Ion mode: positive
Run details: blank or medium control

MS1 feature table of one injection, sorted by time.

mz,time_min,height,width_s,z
120.066,12.20,1.3e4,164,-
133.097,12.20,1.3e4,91,-
191.164,12.20,1.1e4,12,-
134.096,12.20,1.0e4,62,-
153.077,12.20,9.2e3,12,-
159.076,12.20,9.1e3,18,-
178.086,12.20,8.6e3,32,-
229.118,12.24,1.5e4,52,-
611.184,12.24,1.2e4,32,-
176.139,12.24,1.1e4,67,-
210.087,12.24,9.7e3,12,-
89.108,12.24,8.8e3,20,-
110.105,12.24,8.1e3,22,-
151.123,12.27,1.4e4,81,-
212.033,12.27,1.1e4,12,-
188.948,12.30,2.2e4,190,-
251.154,12.30,1.4e4,115,-
338.341,12.30,1.3e4,39,-
192.997,12.30,7.9e3,19,-
170.154,12.30,7.9e3,18,-
147.113,12.37,1.5e4,139,-
211.010,12.37,1.3e4,44,-
203.081,12.37,1.2e4,225,-
101.060,12.37,1.1e4,54,-
86.072,12.37,1.1e4,43,-
103.131,12.37,1.1e4,28,-
118.090,12.41,3.0e4,31,-
166.123,12.41,1.1e4,20,-
186.222,12.41,1.1e4,114,-
124.041,12.44,2.9e4,24,-
185.117,12.44,1.2e4,79,-
110.035,12.44,8.2e3,16,-
119.092,12.44,6.9e3,37,-
258.170,12.48,8.4e3,32,-
254.160,12.48,7.2e3,20,-
82.053,12.51,1.3e5,81,-
138.030,12.51,2.6e4,83,-
164.971,12.51,1.8e4,119,-
167.101,12.51,1.1e4,33,-
205.086,12.51,8.3e3,16,-
